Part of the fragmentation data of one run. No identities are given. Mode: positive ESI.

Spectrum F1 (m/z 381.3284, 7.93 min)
<peaks>
  <pt mz="111.0356" intensity="14"/>
  <pt mz="113.0178" intensity="5"/>
  <pt mz="127.0311" intensity="16"/>
  <pt mz="129.0483" intensity="42"/>
  <pt mz="130.0459" intensity="6"/>
  <pt mz="145.0405" intensity="17"/>
  <pt mz="347.2879" intensity="8"/>
  <pt mz="363.3177" intensity="23"/>
  <pt mz="365.3038" intensity="6"/>
  <pt mz="381.3283" intensity="100"/>
</peaks>

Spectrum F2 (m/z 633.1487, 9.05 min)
<peaks>
  <pt mz="158.9622" intensity="5"/>
  <pt mz="223.0655" intensity="6"/>
  <pt mz="237.1049" intensity="5"/>
  <pt mz="285.0229" intensity="4"/>
  <pt mz="301.0601" intensity="5"/>
  <pt mz="355.0735" intensity="8"/>
  <pt mz="356.0710" intensity="5"/>
  <pt mz="357.0650" intensity="7"/>
  <pt mz="631.4234" intensity="6"/>
  <pt mz="633.1476" intensity="100"/>
</peaks>

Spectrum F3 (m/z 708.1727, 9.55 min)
<peaks>
  <pt mz="90.9769" intensity="2"/>
  <pt mz="184.8882" intensity="2"/>
  <pt mz="198.8631" intensity="2"/>
  <pt mz="216.9220" intensity="2"/>
  <pt mz="359.0544" intensity="2"/>
  <pt mz="381.1527" intensity="2"/>
  <pt mz="708.1696" intensity="100"/>
</peaks>

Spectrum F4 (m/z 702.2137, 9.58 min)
<peaks>
  <pt mz="223.0634" intensity="47"/>
  <pt mz="226.9526" intensity="21"/>
  <pt mz="285.0150" intensity="29"/>
  <pt mz="299.0610" intensity="41"/>
  <pt mz="355.0716" intensity="100"/>
  <pt mz="356.0711" intensity="24"/>
  <pt mz="359.0305" intensity="22"/>
  <pt mz="360.0299" intensity="22"/>
  <pt mz="371.0999" intensity="23"/>
  <pt mz="372.0987" intensity="26"/>
</peaks>

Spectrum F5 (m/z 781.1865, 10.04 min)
<peaks>
  <pt mz="223.0630" intensity="1"/>
  <pt mz="283.0463" intensity="2"/>
  <pt mz="299.0625" intensity="2"/>
  <pt mz="300.0681" intensity="2"/>
  <pt mz="355.0697" intensity="4"/>
  <pt mz="356.0721" intensity="3"/>
  <pt mz="357.0697" intensity="6"/>
  <pt mz="359.0274" intensity="2"/>
  <pt mz="431.0865" intensity="2"/>
  <pt mz="781.1881" intensity="100"/>
</peaks>

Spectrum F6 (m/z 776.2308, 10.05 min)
<peaks>
  <pt mz="223.0641" intensity="33"/>
  <pt mz="281.0515" intensity="24"/>
  <pt mz="299.0609" intensity="43"/>
  <pt mz="355.0689" intensity="100"/>
  <pt mz="356.0721" intensity="52"/>
  <pt mz="357.0668" intensity="25"/>
  <pt mz="359.0293" intensity="26"/>
  <pt mz="371.1012" intensity="28"/>
  <pt mz="429.0840" intensity="19"/>
  <pt mz="430.0946" intensity="22"/>
</peaks>

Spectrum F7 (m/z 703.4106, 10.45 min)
<peaks>
  <pt mz="123.0424" intensity="8"/>
  <pt mz="193.0814" intensity="8"/>
  <pt mz="483.2251" intensity="13"/>
  <pt mz="645.3681" intensity="16"/>
  <pt mz="646.3619" intensity="8"/>
  <pt mz="671.3820" intensity="100"/>
  <pt mz="672.3848" intensity="43"/>
  <pt mz="673.3918" intensity="8"/>
  <pt mz="685.3959" intensity="15"/>
  <pt mz="703.4080" intensity="31"/>
</peaks>

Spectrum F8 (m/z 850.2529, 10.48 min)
<peaks>
  <pt mz="223.0645" intensity="19"/>
  <pt mz="285.0078" intensity="15"/>
  <pt mz="299.0629" intensity="28"/>
  <pt mz="341.0180" intensity="12"/>
  <pt mz="355.0705" intensity="100"/>
  <pt mz="356.0701" intensity="37"/>
  <pt mz="357.0690" intensity="16"/>
  <pt mz="359.0275" intensity="26"/>
  <pt mz="371.1017" intensity="42"/>
  <pt mz="429.0894" intensity="18"/>
</peaks>

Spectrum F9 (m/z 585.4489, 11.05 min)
<peaks>
  <pt mz="181.0846" intensity="4"/>
  <pt mz="195.0968" intensity="5"/>
  <pt mz="237.1089" intensity="5"/>
  <pt mz="267.1166" intensity="4"/>
  <pt mz="323.1454" intensity="4"/>
  <pt mz="529.3902" intensity="9"/>
  <pt mz="530.3915" intensity="4"/>
  <pt mz="582.3668" intensity="15"/>
  <pt mz="583.3669" intensity="4"/>
  <pt mz="585.4482" intensity="100"/>
</peaks>

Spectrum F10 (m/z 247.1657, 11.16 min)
<peaks>
  <pt mz="83.0610" intensity="5"/>
  <pt mz="107.0579" intensity="11"/>
  <pt mz="124.0861" intensity="100"/>
  <pt mz="125.0891" intensity="7"/>
  <pt mz="148.0871" intensity="22"/>
  <pt mz="193.0840" intensity="6"/>
</peaks>

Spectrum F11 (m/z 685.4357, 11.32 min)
<peaks>
  <pt mz="685.4357" intensity="100"/>
</peaks>

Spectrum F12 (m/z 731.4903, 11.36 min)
<peaks>
  <pt mz="123.0405" intensity="6"/>
  <pt mz="158.9631" intensity="4"/>
  <pt mz="181.0835" intensity="3"/>
  <pt mz="216.9194" intensity="3"/>
  <pt mz="226.9517" intensity="7"/>
  <pt mz="686.4380" intensity="27"/>
  <pt mz="687.4423" intensity="100"/>
  <pt mz="688.4441" intensity="18"/>
  <pt mz="689.4526" intensity="5"/>
  <pt mz="729.3975" intensity="3"/>
</peaks>

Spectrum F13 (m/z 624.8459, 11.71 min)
<peaks>
  <pt mz="90.9744" intensity="8"/>
  <pt mz="158.9635" intensity="16"/>
  <pt mz="216.9205" intensity="29"/>
  <pt mz="218.9206" intensity="7"/>
  <pt mz="226.9492" intensity="22"/>
  <pt mz="393.9740" intensity="6"/>
  <pt mz="540.0056" intensity="14"/>
  <pt mz="558.0173" intensity="7"/>
  <pt mz="622.0275" intensity="100"/>
  <pt mz="623.0264" intensity="23"/>
</peaks>

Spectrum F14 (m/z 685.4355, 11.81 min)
<peaks>
  <pt mz="80.9497" intensity="3"/>
  <pt mz="137.0579" intensity="3"/>
  <pt mz="158.9632" intensity="7"/>
  <pt mz="216.9227" intensity="6"/>
  <pt mz="226.9514" intensity="6"/>
  <pt mz="339.1804" intensity="2"/>
  <pt mz="343.2250" intensity="2"/>
  <pt mz="683.4456" intensity="3"/>
  <pt mz="683.6344" intensity="4"/>
  <pt mz="685.4352" intensity="100"/>
</peaks>

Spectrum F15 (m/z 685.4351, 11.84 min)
<peaks>
  <pt mz="90.9755" intensity="3"/>
  <pt mz="137.0565" intensity="2"/>
  <pt mz="158.9628" intensity="6"/>
  <pt mz="197.0779" intensity="3"/>
  <pt mz="216.9210" intensity="3"/>
  <pt mz="226.9495" intensity="4"/>
  <pt mz="237.1121" intensity="2"/>
  <pt mz="251.1237" intensity="2"/>
  <pt mz="683.4348" intensity="2"/>
  <pt mz="685.4357" intensity="100"/>
</peaks>

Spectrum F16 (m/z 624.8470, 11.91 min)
<peaks>
  <pt mz="90.9759" intensity="7"/>
  <pt mz="158.9639" intensity="21"/>
  <pt mz="216.9221" intensity="15"/>
  <pt mz="218.9261" intensity="5"/>
  <pt mz="226.9498" intensity="22"/>
  <pt mz="455.9868" intensity="12"/>
  <pt mz="475.9925" intensity="7"/>
  <pt mz="540.0073" intensity="15"/>
  <pt mz="622.0301" intensity="100"/>
  <pt mz="623.0312" intensity="21"/>
</peaks>

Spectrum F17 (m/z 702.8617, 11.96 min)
<peaks>
  <pt mz="90.9764" intensity="13"/>
  <pt mz="158.9616" intensity="45"/>
  <pt mz="161.0190" intensity="7"/>
  <pt mz="203.0270" intensity="7"/>
  <pt mz="209.0764" intensity="9"/>
  <pt mz="216.9242" intensity="6"/>
  <pt mz="226.9501" intensity="100"/>
  <pt mz="294.9341" intensity="10"/>
  <pt mz="362.9263" intensity="10"/>
  <pt mz="699.3450" intensity="6"/>
</peaks>

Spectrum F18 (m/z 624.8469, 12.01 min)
<peaks>
  <pt mz="90.9763" intensity="8"/>
  <pt mz="158.9633" intensity="15"/>
  <pt mz="216.9229" intensity="18"/>
  <pt mz="218.9184" intensity="5"/>
  <pt mz="226.9510" intensity="24"/>
  <pt mz="477.9892" intensity="6"/>
  <pt mz="540.0080" intensity="14"/>
  <pt mz="558.0203" intensity="4"/>
  <pt mz="622.0280" intensity="100"/>
  <pt mz="623.0333" intensity="15"/>
</peaks>

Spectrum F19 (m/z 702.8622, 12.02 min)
<peaks>
  <pt mz="90.9746" intensity="9"/>
  <pt mz="123.0404" intensity="11"/>
  <pt mz="158.9642" intensity="40"/>
  <pt mz="216.9216" intensity="21"/>
  <pt mz="226.9502" intensity="100"/>
  <pt mz="237.1088" intensity="10"/>
  <pt mz="267.1187" intensity="7"/>
  <pt mz="294.9387" intensity="10"/>
  <pt mz="362.9250" intensity="11"/>
  <pt mz="700.6062" intensity="8"/>
</peaks>

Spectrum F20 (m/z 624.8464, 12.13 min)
<peaks>
  <pt mz="90.9758" intensity="10"/>
  <pt mz="158.9634" intensity="23"/>
  <pt mz="216.9216" intensity="32"/>
  <pt mz="218.9182" intensity="9"/>
  <pt mz="226.9511" intensity="59"/>
  <pt mz="352.8979" intensity="6"/>
  <pt mz="477.9882" intensity="4"/>
  <pt mz="540.0061" intensity="11"/>
  <pt mz="622.0284" intensity="100"/>
  <pt mz="623.0316" intensity="14"/>
</peaks>

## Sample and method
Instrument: maXis
Study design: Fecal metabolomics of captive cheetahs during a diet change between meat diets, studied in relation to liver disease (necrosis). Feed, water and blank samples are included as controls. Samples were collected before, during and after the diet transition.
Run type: blank
Method: C18 positive ESI maXis
Dataset: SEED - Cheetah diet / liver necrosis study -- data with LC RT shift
